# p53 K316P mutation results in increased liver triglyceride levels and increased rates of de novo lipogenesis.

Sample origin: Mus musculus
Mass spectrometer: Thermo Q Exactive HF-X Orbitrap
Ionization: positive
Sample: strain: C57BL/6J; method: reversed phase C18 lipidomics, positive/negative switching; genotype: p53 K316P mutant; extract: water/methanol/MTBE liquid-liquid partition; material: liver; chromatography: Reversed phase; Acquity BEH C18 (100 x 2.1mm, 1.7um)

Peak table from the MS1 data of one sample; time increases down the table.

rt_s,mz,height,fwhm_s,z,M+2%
877,947.746,1.4e7,11,-,-
877,368.425,7.5e6,11,-,-
877,949.754,6.4e6,8,-,-
878,972.897,3.0e7,7,1,-
878,986.910,2.2e7,5,-,-
878,924.750,2.1e7,20,-,-
878,1786.592,1.1e7,8,-,-
879,339.289,2.2e7,10,1,-
879,1722.467,1.8e7,5,1,-
881,265.253,1.1e7,9,-,-
881,1813.618,7.0e6,16,1,-
882,833.759,2.1e7,5,-,-
882,867.780,1.7e7,9,1,-
882,841.765,1.4e7,14,1,-
885,1657.523,2.9e7,5,1,44
886,829.727,1.6e7,14,1,-
886,1662.493,1.2e7,4,-,-
886,263.237,3.6e6,12,-,-
888,921.869,9.9e6,12,-,-
888,941.836,8.9e6,8,-,-
888,681.582,7.7e6,12,-,-
888,845.700,4.6e6,9,-,-
889,1740.523,2.4e7,12,1,73
889,923.746,2.0e7,15,-,-
889,1795.481,2.0e7,5,1,-
889,1714.512,1.9e7,12,1,72
889,1766.540,1.7e7,9,1,73
889,1005.869,1.1e7,7,-,-
889,871.716,1.1e7,15,-,-
889,1688.498,1.1e7,11,1,-
889,1792.560,7.2e6,7,1,-
889,623.504,4.8e6,9,-,-
890,655.566,3.3e7,11,1,-
890,937.823,2.9e7,8,1,22
890,645.582,1.6e7,10,1,-
890,925.807,1.1e7,12,-,-
890,523.473,1.1e7,16,-,-
890,1775.603,7.3e6,5,1,69
890,1012.927,4.7e6,10,-,-
890,383.368,4.7e6,8,-,-
890,626.523,4.2e6,11,-,-
892,563.540,3.0e7,8,1,-
892,1006.880,2.8e7,12,1,-
892,860.812,1.9e7,5,1,-
892,563.504,1.9e7,7,1,-
892,587.541,1.8e7,8,1,-
892,934.879,1.6e7,11,1,-
892,643.567,1.6e7,8,1,-
892,968.866,1.5e7,8,1,-
892,911.747,1.2e7,5,1,-
892,1749.587,1.2e7,7,1,64
892,987.914,1.1e7,12,-,-
892,1754.543,1.1e7,7,1,-
892,947.804,9.0e6,8,1,39
892,865.764,8.4e6,7,-,-
892,1723.573,8.3e6,5,1,-
892,1728.528,8.2e6,7,-,-
892,949.761,8.0e6,9,-,-
892,537.489,4.9e6,8,-,-
892,951.822,4.8e6,5,-,-
892,894.753,4.2e6,11,-,-
892,1703.514,3.8e6,5,-,-
892,338.342,3.1e6,10,-,-
893,870.758,2.9e7,10,1,-
893,869.757,2.8e7,7,-,-
893,561.525,2.8e7,7,1,-
893,589.520,2.5e7,10,1,-
893,1081.963,2.3e7,5,1,27
893,653.551,2.2e7,10,1,-
893,905.757,1.6e7,7,1,-
893,1739.511,1.3e7,7,-,-
893,896.879,1.2e7,7,1,-
893,985.820,1.2e7,8,1,-
893,834.794,1.2e7,5,1,-
893,615.535,1.0e7,8,1,-
893,964.839,9.0e6,10,1,-
893,910.827,8.7e6,5,-,-
893,574.492,8.5e6,19,-,-
893,844.743,6.0e6,8,1,-
893,937.765,5.6e6,5,-,-
893,1717.524,4.7e6,8,-,-
893,908.860,4.5e6,8,-,-
893,758.569,4.5e6,11,-,-
893,679.567,4.3e6,8,-,-
893,1091.767,4.1e6,8,-,-
893,1184.844,3.8e6,7,-,-
894,879.742,3.3e7,10,1,-
894,959.805,3.1e7,12,1,-
894,899.791,3.0e7,14,-,-
894,870.865,2.9e7,7,1,-
894,537.524,2.3e7,7,1,-
894,589.556,1.9e7,8,1,-
894,846.755,1.9e7,14,1,-
894,886.826,1.4e7,5,-,-
894,853.729,1.3e7,11,1,-
894,839.747,6.8e6,5,-,-
894,1032.899,6.3e6,10,1,-
894,613.556,5.5e6,17,-,-
894,1501.417,5.2e6,7,1,-
894,975.778,5.1e6,7,1,-
